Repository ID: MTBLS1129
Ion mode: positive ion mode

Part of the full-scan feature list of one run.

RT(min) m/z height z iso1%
4.03 560.525 1.5e4 - -
4.03 564.928 1.4e4 - -
4.03 562.725 1.3e4 - -
4.03 562.323 1.3e4 - -
4.03 561.522 1.3e4 - -
4.03 563.927 1.3e4 - -
4.03 565.921 9.2e3 - -
4.04 706.180 5.6e4 - -
4.04 567.563 5.5e4 - -
4.04 704.941 5.3e4 2 113
4.04 707.672 4.5e4 - -
4.04 569.156 4.1e4 - -
4.04 565.346 3.8e4 - -
4.04 707.426 3.7e4 2 90
4.04 935.560 3.5e4 3 113
4.04 933.909 3.4e4 3 148
4.04 705.690 3.2e4 - -
4.04 564.353 3.2e4 - -
4.04 706.933 3.1e4 - -
4.04 570.146 3.0e4 - -
4.04 565.547 2.9e4 - -
4.04 568.163 2.5e4 - -
4.04 564.559 2.3e4 - -
4.04 700.936 2.1e4 - -
4.04 582.339 2.1e4 - -
4.04 936.561 1.8e4 - -
4.04 566.124 1.8e4 1 57
4.04 937.548 1.8e4 - -
4.04 697.658 1.7e4 - -
4.04 559.542 1.6e4 - -
4.04 583.330 1.4e4 - -
4.04 573.731 1.4e4 - -
4.04 702.162 1.4e4 - -
4.04 572.530 1.3e4 - -
4.04 572.731 1.3e4 - -
4.04 574.726 1.2e4 - -
4.04 699.409 1.2e4 - -
4.04 690.182 1.1e4 - -
4.04 702.413 1.1e4 - -
4.04 922.539 1.1e4 3 120
4.04 566.728 1.1e4 - -
4.04 558.519 8.8e3 - -
4.04 577.960 5.2e4 - -
4.04 570.734 4.7e4 - -
4.04 570.531 4.4e4 - -
4.04 574.154 4.3e4 1 59
4.04 579.737 3.7e4 - -
4.04 950.238 3.4e4 3 132
4.04 570.930 3.1e4 1 48
4.04 97.990 2.9e4 - -
4.04 574.354 2.8e4 - -
4.04 574.931 2.2e4 1 59
4.04 571.131 2.1e4 1 57
4.04 570.329 1.9e4 1 52
4.04 569.327 1.9e4 - -
4.04 708.911 1.8e4 - -
4.04 578.130 1.8e4 - -
4.04 708.661 1.7e4 2 85
4.04 580.937 1.5e4 - -
4.04 710.166 1.5e4 - -
4.04 566.542 1.4e4 - -
4.04 571.527 1.4e4 - -
4.04 567.327 1.2e4 - -
4.05 715.949 5.3e4 2 120
4.05 579.335 4.5e4 - -
4.05 948.585 3.8e4 3 140
4.05 576.969 3.7e4 - -
4.05 718.934 3.6e4 - -
4.05 717.938 3.3e4 - -
4.05 716.709 2.9e4 - -
4.05 579.133 2.6e4 1 47
4.05 953.869 2.2e4 - -
4.05 573.366 2.1e4 - -
4.05 579.935 2.0e4 - -
4.05 719.917 2.0e4 - -
4.05 951.893 1.9e4 3 136
4.05 582.538 1.7e4 - -
4.05 581.538 1.7e4 - -
4.05 719.172 1.6e4 2 118
4.05 952.566 1.6e4 - -
4.05 712.188 1.6e4 - -
4.05 954.207 1.4e4 - -
4.05 712.917 1.3e4 - -
4.05 710.411 1.2e4 - -
4.05 576.129 1.1e4 - -
4.05 729.693 6.3e4 - -
4.05 726.954 5.9e4 2 131
4.05 588.141 5.6e4 1 44
4.05 588.543 5.3e4 - -
4.05 965.246 5.1e4 3 87
4.05 579.538 5.1e4 - -
4.05 582.954 4.5e4 - -
4.05 729.429 4.2e4 2 105
4.05 727.706 4.1e4 - -
4.05 728.949 3.9e4 - -
4.05 963.258 3.6e4 3 173
4.05 722.944 2.7e4 - -
4.05 588.742 2.4e4 - -
4.05 598.748 2.3e4 - -
4.05 730.181 2.2e4 2 97
4.05 592.140 2.2e4 - -
4.05 587.941 2.2e4 - -
4.05 732.425 2.1e4 - -
4.05 721.169 1.9e4 - -
4.05 968.218 1.8e4 3 126
4.05 966.565 1.8e4 3 153
4.05 583.536 1.4e4 - -
4.05 584.937 1.3e4 - -
4.06 737.964 6.4e4 2 126
4.06 739.955 4.5e4 - -
4.06 583.159 4.4e4 - -
4.06 977.940 4.2e4 3 166
4.06 590.973 3.9e4 - -
4.06 979.594 3.8e4 3 143
4.06 589.342 3.7e4 1 62
4.06 583.959 3.4e4 - -
4.06 577.157 3.0e4 - -
4.06 599.149 2.8e4 - -
4.06 730.921 2.5e4 - -
4.06 741.933 2.3e4 - -
4.06 981.247 2.2e4 3 112
4.06 583.735 2.1e4 - -
4.06 600.946 2.1e4 - -
4.06 593.143 2.0e4 - -
4.06 493.128 1.6e4 - -
4.06 735.180 1.5e4 - -
4.06 588.938 1.5e4 - -
4.06 493.298 1.5e4 - -
4.06 584.737 1.5e4 - -
4.06 596.947 6.2e4 1 53
4.06 590.774 5.8e4 - -
4.06 605.365 5.7e4 - -
4.06 597.347 5.7e4 - -
4.06 740.446 5.1e4 2 98
4.06 750.961 4.5e4 - -
4.06 592.546 3.8e4 - -
4.06 599.349 3.7e4 - -
4.06 596.747 3.4e4 - -
4.06 595.747 3.3e4 - -
4.06 597.547 2.9e4 - -
4.06 608.753 2.9e4 - -
4.06 600.143 2.8e4 - -
4.06 585.967 2.8e4 - -
4.06 982.887 2.6e4 3 115
4.06 743.433 2.6e4 - -
4.06 733.956 2.2e4 - -
4.06 743.680 2.2e4 - -
4.06 601.148 2.1e4 - -
4.06 736.432 2.1e4 - -
4.06 742.180 2.0e4 - -
4.06 601.947 1.9e4 - -
4.06 593.343 1.8e4 - -
4.06 714.428 1.8e4 - -
4.06 500.798 1.7e4 - -
4.06 602.147 1.6e4 - -
4.06 725.425 1.3e4 - -
4.07 603.382 5.9e4 - -
4.07 606.151 5.7e4 - -
4.07 605.748 5.4e4 1 52
4.07 992.614 5.3e4 3 143
4.07 751.442 4.3e4 - -
4.07 601.347 4.2e4 1 55
4.07 601.549 4.1e4 1 58
4.07 994.264 3.8e4 3 153
4.07 606.352 3.7e4 - -
4.07 598.347 3.6e4 - -
4.07 605.552 3.5e4 1 51
4.07 993.618 3.4e4 - -
4.07 506.975 3.3e4 3 71
4.07 608.950 2.9e4 - -
4.07 607.350 2.9e4 - -
4.07 504.303 2.9e4 - -
4.07 744.956 2.9e4 - -
4.07 997.895 2.9e4 - -
4.07 607.951 2.8e4 - -
4.07 752.687 2.7e4 - -
4.07 593.746 2.4e4 - -
4.07 753.930 2.3e4 - -
4.07 754.689 1.8e4 - -
4.07 593.542 1.7e4 - -
4.07 747.435 1.6e4 - -
4.07 759.973 6.3e4 2 144
4.07 608.381 5.7e4 - -
4.07 609.164 4.9e4 - -
4.07 609.571 4.8e4 - -
4.07 514.482 4.5e4 - -
4.07 762.455 4.4e4 2 110
4.07 513.656 4.2e4 - -
4.07 514.648 4.1e4 - -
4.07 613.356 4.0e4 - -
4.07 610.152 3.5e4 1 60
4.07 616.756 3.3e4 - -
4.07 513.821 3.2e4 - -
4.07 507.805 3.1e4 3 68
4.07 510.653 3.1e4 - -
4.07 617.757 3.1e4 - -
4.07 752.937 3.0e4 - -
4.07 763.944 2.9e4 - -
4.07 754.443 2.6e4 - -
4.07 617.556 2.5e4 - -
4.07 506.151 2.3e4 - -
4.07 610.754 2.3e4 - -
4.07 618.554 2.3e4 - -
4.07 763.693 2.2e4 2 105
4.07 993.954 1.8e4 - -
4.08 614.553 5.9e4 1 57
4.08 614.955 5.1e4 - -
4.08 618.378 4.9e4 - -
4.08 617.184 4.9e4 - -
4.08 773.460 4.8e4 2 102
4.08 623.762 4.5e4 - -
4.08 522.478 4.2e4 3 87
4.08 603.576 3.9e4 - -
4.08 615.156 3.6e4 - -
4.08 623.161 3.4e4 1 60
4.08 614.355 3.3e4 1 59
4.08 518.799 3.0e4 - -
4.08 765.444 3.0e4 - -
4.08 515.476 3.0e4 - -
4.08 627.362 2.6e4 - -
4.08 611.351 2.4e4 - -
4.08 522.300 2.3e4 - -
4.08 619.559 2.1e4 - -
4.08 516.310 1.8e4 - -
4.08 768.450 1.7e4 - -
4.08 521.819 6.3e4 3 49
4.08 770.981 6.2e4 2 110
4.08 521.655 6.1e4 3 82
4.08 626.192 5.5e4 - -
4.08 520.823 5.4e4 3 85
4.08 518.154 5.0e4 - -
4.08 783.978 4.9e4 2 107
4.08 776.197 4.0e4 2 57
4.08 517.985 3.9e4 3 63
4.08 519.152 3.8e4 - -
4.08 618.958 3.5e4 1 61
4.08 518.984 3.4e4 - -
4.08 776.447 3.0e4 - -
4.08 636.171 2.9e4 - -
4.08 774.955 2.9e4 - -
4.08 627.760 2.8e4 - -
4.08 623.960 2.8e4 - -
4.08 633.970 2.6e4 - -
4.08 607.168 2.6e4 - -
4.08 523.299 2.5e4 - -
4.08 774.703 2.4e4 - -
4.08 519.800 2.3e4 - -
4.08 526.486 2.1e4 - -
4.09 781.985 6.4e4 2 139
4.09 631.782 6.3e4 - -
4.09 528.990 6.3e4 3 99
4.09 632.165 6.2e4 1 46
4.09 623.359 5.9e4 1 60
4.09 625.992 5.8e4 - -
4.09 632.568 5.3e4 - -
4.09 527.512 4.9e4 - -
4.09 525.492 4.9e4 - -
4.09 522.653 4.6e4 - -
4.09 619.181 4.5e4 - -
4.09 635.373 4.2e4 1 66
4.09 525.324 4.0e4 3 111
4.09 634.368 3.9e4 - -
4.09 632.769 3.8e4 - -
4.09 520.656 3.0e4 - -
4.09 633.768 2.9e4 - -
4.09 785.957 2.7e4 - -
4.09 642.773 2.7e4 - -
4.09 631.965 2.4e4 - -
4.09 628.964 2.4e4 - -
4.09 644.590 6.3e4 - -
4.09 795.724 6.0e4 - -
4.09 624.580 5.6e4 - -
4.09 793.746 5.2e4 - -
4.09 520.990 5.0e4 - -
4.09 635.572 4.9e4 - -
4.09 533.824 4.5e4 - -
4.09 640.773 4.4e4 - -
4.09 536.826 4.4e4 3 142
4.09 535.015 4.2e4 - -
4.09 636.566 4.0e4 1 64
4.09 795.469 3.9e4 2 118
4.09 532.169 3.6e4 - -
4.09 639.772 3.6e4 - -
4.09 532.015 3.6e4 - -
4.09 534.842 3.3e4 3 92
4.09 644.174 3.2e4 - -
4.09 537.810 3.0e4 - -
4.09 796.966 2.7e4 - -
4.09 530.803 2.5e4 - -
4.09 526.661 2.1e4 - -
4.10 542.176 6.4e4 - -
4.10 543.341 6.3e4 - -
4.10 532.663 6.0e4 2 65
4.10 806.734 5.7e4 - -
4.10 803.998 5.5e4 - -
4.10 633.372 5.3e4 - -
4.10 641.576 4.2e4 - -
4.10 539.516 4.2e4 - -
4.10 642.576 4.2e4 - -
4.10 649.577 3.9e4 - -
4.10 542.021 3.7e4 - -
4.10 537.660 3.7e4 - -
4.10 544.313 3.6e4 - -
4.10 643.172 3.5e4 - -
4.10 637.771 3.4e4 - -
4.10 652.176 3.4e4 - -
4.10 534.673 3.4e4 2 91
4.10 652.982 3.1e4 - -
4.10 651.779 2.9e4 - -
4.10 797.214 2.9e4 - -
4.10 809.467 2.8e4 - -
4.10 780.458 2.1e4 - -
4.10 546.674 6.4e4 2 75
4.10 652.407 6.3e4 - -
4.10 653.399 6.2e4 - -
4.10 649.775 6.1e4 - -
4.10 658.982 5.9e4 - -
4.10 816.244 5.5e4 2 129
4.10 554.172 5.3e4 - -
4.10 540.339 5.3e4 - -
4.10 642.191 5.3e4 - -
4.10 653.180 4.9e4 1 54
4.10 542.523 4.8e4 - -
4.10 540.815 4.8e4 2 51
4.10 551.671 4.7e4 - -
4.10 650.177 4.7e4 - -
4.10 545.315 4.6e4 2 65
4.10 555.319 4.6e4 - -
4.10 638.797 4.6e4 - -
4.10 806.980 4.4e4 - -
4.10 552.819 4.4e4 2 58
4.10 645.372 4.2e4 - -
4.10 650.380 4.2e4 - -
4.10 644.372 4.0e4 - -
4.10 817.986 4.0e4 - -
4.10 541.814 3.8e4 - -
4.10 656.407 3.6e4 - -
4.10 541.658 3.3e4 - -
4.10 545.162 3.2e4 - -
4.10 548.819 2.6e4 - -
4.10 646.576 2.5e4 - -
4.11 554.028 6.4e4 - -
4.11 658.784 6.3e4 - -
4.11 658.584 6.0e4 1 42
4.11 539.998 5.6e4 - -
4.11 817.733 4.8e4 - -
4.11 661.985 4.6e4 - -
4.11 662.200 4.5e4 - -
4.11 658.383 4.3e4 - -
4.11 828.746 4.1e4 - -
4.11 550.819 3.8e4 - -
4.11 660.984 3.5e4 - -
4.11 659.182 3.4e4 - -
4.11 670.387 3.4e4 - -
4.11 547.026 3.4e4 - -
4.11 553.819 3.1e4 - -
4.12 667.789 6.4e4 - -
4.12 837.522 6.4e4 - -
4.12 665.019 6.2e4 - -
4.12 667.387 6.2e4 1 43
4.12 548.330 6.1e4 - -
4.12 556.682 6.0e4 2 90
4.12 667.009 5.5e4 - -
4.12 670.017 5.1e4 - -
4.12 827.253 5.0e4 2 129
4.12 556.323 4.7e4 - -
4.12 826.013 4.3e4 2 128
4.12 569.827 4.2e4 - -
4.12 669.790 4.1e4 - -
4.12 679.399 3.9e4 - -
4.12 663.186 3.7e4 - -
4.12 561.824 3.4e4 - -
4.12 568.184 3.2e4 - -
4.12 662.986 3.2e4 - -
4.12 669.589 3.2e4 - -
4.12 828.493 3.1e4 - -
4.12 668.990 3.1e4 - -
4.12 677.800 3.0e4 - -
4.12 535.328 3.0e4 - -
4.12 662.585 2.5e4 - -
4.12 670.590 2.2e4 - -
4.12 673.824 5.7e4 - -
4.12 838.257 5.4e4 2 104
4.12 676.594 5.1e4 1 66
4.12 671.007 4.9e4 - -
4.12 565.532 4.8e4 - -
4.12 567.327 4.7e4 - -
4.12 562.823 4.6e4 2 64
4.12 561.179 4.5e4 - -
4.12 680.000 4.4e4 - -
4.12 670.793 4.2e4 - -
4.12 566.324 4.1e4 - -
4.12 839.749 4.0e4 - -
4.12 670.218 3.8e4 - -
4.12 839.013 3.7e4 - -
4.12 563.823 3.6e4 - -
4.12 560.826 3.5e4 - -
4.12 562.531 3.4e4 - -
4.12 671.390 2.9e4 - -
4.12 570.827 2.9e4 - -
